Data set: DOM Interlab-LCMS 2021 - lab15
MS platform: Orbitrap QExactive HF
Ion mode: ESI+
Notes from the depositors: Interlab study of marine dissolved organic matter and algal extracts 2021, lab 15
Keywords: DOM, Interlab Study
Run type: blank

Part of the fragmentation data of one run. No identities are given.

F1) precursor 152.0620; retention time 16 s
MAJOR (above 40% of base peak): 92.0498, 92.9009, 110.0605, 124.0760, 128.9867, 133.9271
MODERATE (10-40%): 60.9906

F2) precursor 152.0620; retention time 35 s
MAJOR (above 40% of base peak): 92.9008, 110.0604, 119.9749, 124.0218, 124.0761, 128.9868, 134.0605
MODERATE (10-40%): 58.9104, 76.0878, 88.9608, 109.9754

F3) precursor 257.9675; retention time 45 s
MAJOR (above 40% of base peak): 234.9518
MODERATE (10-40%): 252.9624, 257.9676
MINOR (below 10%): 252.9493

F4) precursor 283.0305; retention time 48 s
MAJOR (above 40% of base peak): 111.0444, 268.9787, 283.0307
MODERATE (10-40%): 97.9305, 153.9095, 156.8764, 158.9875, 266.9989

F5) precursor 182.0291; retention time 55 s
MAJOR (above 40% of base peak): 159.0132
MODERATE (10-40%): 130.9820, 158.9767
MINOR (below 10%): 116.9666

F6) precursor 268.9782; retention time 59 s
MAJOR (above 40% of base peak): 268.9783
MINOR (below 10%): 51.0476, 90.0934, 102.9979, 124.1437, 132.0909, 252.9481, 253.9554

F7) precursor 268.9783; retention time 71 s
MAJOR (above 40% of base peak): 268.9784
MINOR (below 10%): 55.0678, 83.9911, 87.9804, 97.0654, 109.9929, 125.9908, 130.9364, 245.8503, 253.1185, 253.9553

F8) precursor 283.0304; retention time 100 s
MAJOR (above 40% of base peak): 268.9787
MODERATE (10-40%): 54.9883, 217.7867, 266.9990, 268.9953, 283.0302

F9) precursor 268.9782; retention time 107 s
MAJOR (above 40% of base peak): 268.9784
MINOR (below 10%): 57.0264, 57.9808, 151.8743, 195.8557, 213.0909, 227.1069, 245.8866, 251.1442, 253.9552

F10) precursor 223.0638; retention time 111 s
MAJOR (above 40% of base peak): 223.0632
MODERATE (10-40%): 63.8916, 69.9539, 71.0699, 116.8750, 163.0758, 163.0867, 179.1263, 184.1771, 195.1171
MINOR (below 10%): 200.0173

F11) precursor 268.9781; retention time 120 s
MAJOR (above 40% of base peak): 268.9785
MINOR (below 10%): 51.0538, 60.0664, 77.0917, 96.0255, 197.9519, 222.0901, 253.9548

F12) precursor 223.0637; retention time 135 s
MAJOR (above 40% of base peak): 179.1259, 223.0630
MODERATE (10-40%): 140.9709, 163.0859, 194.9089, 195.1172, 212.9195

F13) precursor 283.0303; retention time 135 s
MAJOR (above 40% of base peak): 268.9781
MODERATE (10-40%): 258.1421, 266.9995, 268.9939, 283.0312

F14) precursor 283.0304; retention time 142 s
MAJOR (above 40% of base peak): 268.9785, 283.0304
MODERATE (10-40%): 94.1120, 111.8839, 125.0434, 202.0122, 224.1582, 266.9991, 268.9938

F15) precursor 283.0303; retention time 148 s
MAJOR (above 40% of base peak): 268.9783
MODERATE (10-40%): 55.0408, 78.9504, 105.8920, 134.0361, 266.9991, 283.0304

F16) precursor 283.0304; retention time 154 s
MAJOR (above 40% of base peak): 268.9782
MODERATE (10-40%): 97.1364, 235.1239, 255.1391, 266.9996, 268.9937, 283.0306
MINOR (below 10%): 271.0487

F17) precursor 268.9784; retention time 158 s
MAJOR (above 40% of base peak): 268.9784
MINOR (below 10%): 87.0669, 202.8138, 203.2188, 209.0961, 253.9556

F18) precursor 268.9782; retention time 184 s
MAJOR (above 40% of base peak): 268.9785
MINOR (below 10%): 243.9707, 245.8851, 253.9555

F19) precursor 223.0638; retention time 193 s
MAJOR (above 40% of base peak): 179.1263, 223.0629
MODERATE (10-40%): 58.0659, 88.0055, 93.8696, 96.8790, 118.9313, 163.1120, 194.9086, 195.1171

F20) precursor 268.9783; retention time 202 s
MAJOR (above 40% of base peak): 268.9785
MINOR (below 10%): 57.9269, 104.0646, 134.0101, 236.0821, 245.8865, 253.9552

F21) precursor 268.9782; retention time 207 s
MAJOR (above 40% of base peak): 268.9785
MINOR (below 10%): 92.0244, 101.9120, 148.8230, 171.1624, 222.0809, 253.9557

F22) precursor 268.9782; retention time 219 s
MAJOR (above 40% of base peak): 268.9783
MINOR (below 10%): 50.0094, 52.0535, 89.0899, 126.1401, 222.0759, 239.8386, 245.8862, 253.9565

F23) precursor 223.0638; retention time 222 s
MAJOR (above 40% of base peak): 179.1263, 223.0632
MODERATE (10-40%): 98.0534, 112.1380, 120.0525, 154.8586, 163.0403, 164.0427, 201.9076

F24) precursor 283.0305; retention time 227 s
MAJOR (above 40% of base peak): 268.9782
MODERATE (10-40%): 107.0863, 136.0824, 251.0025, 251.2901, 266.9987, 283.0309
MINOR (below 10%): 97.0360, 120.8499, 124.9825, 168.1677, 209.1327

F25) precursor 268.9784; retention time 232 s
MAJOR (above 40% of base peak): 268.9785
MINOR (below 10%): 82.0057, 94.0138, 101.1226, 129.8324, 222.0817, 245.8864, 253.9561

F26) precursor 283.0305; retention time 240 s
MAJOR (above 40% of base peak): 268.9787, 283.0300
MODERATE (10-40%): 59.0806, 61.0517, 131.0539, 176.1457, 176.1569, 255.1165

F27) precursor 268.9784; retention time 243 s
MAJOR (above 40% of base peak): 268.9784
MINOR (below 10%): 156.8403, 222.0740, 253.9546

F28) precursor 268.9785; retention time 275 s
MAJOR (above 40% of base peak): 268.9783
MINOR (below 10%): 66.0303, 83.9519, 158.8620, 224.0303, 241.1213, 246.2835

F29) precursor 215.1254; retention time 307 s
MAJOR (above 40% of base peak): 215.1255
MINOR (below 10%): 116.1015, 118.8691, 121.0891, 131.0856, 159.0803, 159.1168, 169.1012, 171.0801, 187.0757, 187.1117, 191.9678, 194.9561, 197.9785, 204.9405

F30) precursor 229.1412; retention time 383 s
MAJOR (above 40% of base peak): 229.1414
MINOR (below 10%): 115.8747, 155.0854, 157.1019, 169.1011, 183.1173, 187.0757, 187.1121, 201.0912, 201.1276, 205.8988, 211.1263, 223.9095, 224.0448

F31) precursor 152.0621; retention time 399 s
MAJOR (above 40% of base peak): 124.0760, 128.9868, 129.9789, 152.0624
MODERATE (10-40%): 87.9747, 96.8741, 119.9434, 142.9592

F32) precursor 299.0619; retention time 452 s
MAJOR (above 40% of base peak): 299.0618
MODERATE (10-40%): 283.0310
MINOR (below 10%): 121.8596, 181.0820

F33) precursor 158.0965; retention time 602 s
MAJOR (above 40% of base peak): 102.0918, 158.0966
MODERATE (10-40%): 57.0706
MINOR (below 10%): 116.1073, 134.9727

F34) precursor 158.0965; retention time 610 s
MAJOR (above 40% of base peak): 102.0918, 158.0966
MINOR (below 10%): 57.0706, 120.0238, 134.9726

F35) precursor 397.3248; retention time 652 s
MAJOR (above 40% of base peak): 379.3138, 397.3246
MODERATE (10-40%): 303.3332
MINOR (below 10%): 303.3542, 321.3259, 379.2856

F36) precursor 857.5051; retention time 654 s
MAJOR (above 40% of base peak): 631.4908
MODERATE (10-40%): 303.3418, 319.2246, 393.2605
MINOR (below 10%): 69.9116, 195.1063, 234.2842, 328.8199, 381.4185, 397.7440, 431.7558, 604.0408, 648.9047, 695.3174, 850.5658, 857.5046

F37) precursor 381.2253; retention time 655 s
MAJOR (above 40% of base peak): 381.2229
MODERATE (10-40%): 145.0429, 335.2192
MINOR (below 10%): 52.9910, 56.9587, 69.9468, 70.9477, 72.0261, 74.0576, 77.9697, 92.8587, 128.9824, 129.0481, 186.0939, 277.1628, 301.1072, 303.3429, 317.2081

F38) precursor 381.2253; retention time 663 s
MAJOR (above 40% of base peak): 381.2226
MODERATE (10-40%): 335.2180
MINOR (below 10%): 54.0102, 83.9133, 129.0479, 145.0423, 181.8971, 208.9002, 208.9120, 303.3287, 303.3444, 363.3166

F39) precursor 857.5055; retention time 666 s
MAJOR (above 40% of base peak): 319.2244, 631.4911
MODERATE (10-40%): 303.3304, 393.2614
MINOR (below 10%): 136.0733, 151.1636, 159.8068, 186.9475, 303.3510, 313.2750, 375.2509, 509.3773, 619.2679, 650.3353, 741.4335, 766.9268, 844.8749, 857.4987

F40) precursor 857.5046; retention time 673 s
MAJOR (above 40% of base peak): 631.4908
MODERATE (10-40%): 217.8889, 303.3315, 319.2245, 393.2609
MINOR (below 10%): 313.2738, 375.2498, 579.2802, 619.2758, 857.5056

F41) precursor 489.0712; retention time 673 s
MAJOR (above 40% of base peak): 489.0713
MODERATE (10-40%): 303.3475
MINOR (below 10%): 181.1929, 192.1279, 233.2601, 234.1531, 303.3266, 355.3780, 418.9942

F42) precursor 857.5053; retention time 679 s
MAJOR (above 40% of base peak): 631.4907
MODERATE (10-40%): 319.2249, 393.2615, 857.5065
MINOR (below 10%): 303.3271, 303.3495, 353.2675, 375.2510, 619.2740

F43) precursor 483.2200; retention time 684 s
MAJOR (above 40% of base peak): 483.2198
MODERATE (10-40%): 303.3365, 393.2245
MINOR (below 10%): 55.0769, 127.9250, 129.8931, 213.2196, 379.8635

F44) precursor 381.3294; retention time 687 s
MAJOR (above 40% of base peak): 381.3297
MODERATE (10-40%): 145.0430, 303.3325
MINOR (below 10%): 54.0743, 57.9011, 92.9214, 118.8352, 129.0481, 182.8826, 272.1847, 280.8331, 303.3541, 315.8392, 347.2877, 359.0267, 363.3185, 365.2991

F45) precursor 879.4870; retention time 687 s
MAJOR (above 40% of base peak): 583.2526, 879.4866
MODERATE (10-40%): 270.9858, 303.3336, 329.0276, 341.2072, 623.2432
MINOR (below 10%): 110.8617, 154.0867, 192.1915, 336.3135, 402.7014, 602.6089, 627.9180, 699.6529, 710.1652, 844.1500

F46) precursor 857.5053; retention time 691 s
MAJOR (above 40% of base peak): 631.4909
MODERATE (10-40%): 319.2248, 393.2607
MINOR (below 10%): 313.2730, 375.2505, 857.5057

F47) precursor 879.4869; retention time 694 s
MAJOR (above 40% of base peak): 583.2519, 879.4871
MODERATE (10-40%): 218.8645, 270.9857, 303.3297, 329.0283, 341.2063, 623.2462
MINOR (below 10%): 167.0861, 173.9043, 186.9213, 198.9644, 250.2146, 274.9535, 303.3510, 612.2823

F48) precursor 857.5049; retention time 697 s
MAJOR (above 40% of base peak): 319.2246, 631.4909
MODERATE (10-40%): 303.3441, 393.2607
MINOR (below 10%): 353.2661, 375.2512, 857.5060

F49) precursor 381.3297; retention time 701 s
MAJOR (above 40% of base peak): 381.3298
MODERATE (10-40%): 303.3444
MINOR (below 10%): 57.0324, 129.0480, 145.0428, 167.1283, 293.8096, 303.3235, 323.8266, 347.2886, 358.3206, 363.3193, 365.2977

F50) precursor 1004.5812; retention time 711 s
MAJOR (above 40% of base peak): 510.4883
MODERATE (10-40%): 244.2273, 266.2842, 284.2945, 528.4986
MINOR (below 10%): 95.0862, 254.2841, 303.3378, 492.4777, 510.4441, 938.0860

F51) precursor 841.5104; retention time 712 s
MAJOR (above 40% of base peak): 615.4957
MODERATE (10-40%): 377.2653, 841.5035
MINOR (below 10%): 80.9257, 81.8827, 89.9967, 285.8944, 303.3323, 313.2735, 322.0086, 353.2668, 535.4367, 603.2794, 624.2100, 678.8458

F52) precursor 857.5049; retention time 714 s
MAJOR (above 40% of base peak): 631.4906
MODERATE (10-40%): 319.2244, 393.2616
MINOR (below 10%): 217.9951, 303.3300, 313.2736, 353.2660, 375.2503, 619.2734, 857.5046

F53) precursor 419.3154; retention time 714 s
MAJOR (above 40% of base peak): 251.0467, 307.1094, 363.1720
MODERATE (10-40%): 57.0706, 219.8263, 303.3275
MINOR (below 10%): 109.9304, 203.0844, 252.0944, 303.3478, 346.0628, 348.1356, 351.3661, 371.4424, 415.2083

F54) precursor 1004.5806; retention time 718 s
MAJOR (above 40% of base peak): 510.4883, 528.4992
MODERATE (10-40%): 266.2844, 284.2949
MINOR (below 10%): 244.2273, 254.2840, 303.3386, 492.4768

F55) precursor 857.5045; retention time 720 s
MAJOR (above 40% of base peak): 631.4907
MODERATE (10-40%): 319.2246, 393.2614
MINOR (below 10%): 218.0003, 303.3445, 313.2736, 353.2657, 375.2509, 857.5077

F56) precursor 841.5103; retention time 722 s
MAJOR (above 40% of base peak): 615.4959
MODERATE (10-40%): 303.3397, 841.5055
MINOR (below 10%): 313.2738, 353.2667, 377.2657, 579.2772, 603.2777

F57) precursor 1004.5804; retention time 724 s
MAJOR (above 40% of base peak): 510.4883, 528.4985
MODERATE (10-40%): 244.2274, 266.2841, 284.2948
MINOR (below 10%): 95.0860, 303.3413, 492.4766

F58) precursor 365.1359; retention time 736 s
MAJOR (above 40% of base peak): 365.1364
MODERATE (10-40%): 303.3296, 303.3514
MINOR (below 10%): 65.0743, 145.0014, 213.7738, 243.0999, 292.9938, 310.7563, 340.3155

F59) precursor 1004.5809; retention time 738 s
MAJOR (above 40% of base peak): 510.4885
MODERATE (10-40%): 244.2272, 266.2842, 284.2950, 528.4991
MINOR (below 10%): 233.0654, 254.2841, 492.4790

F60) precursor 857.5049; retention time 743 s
MAJOR (above 40% of base peak): 631.4907
MODERATE (10-40%): 319.2243, 393.2612
MINOR (below 10%): 303.3395, 313.2737, 375.2504, 619.2723, 857.5074
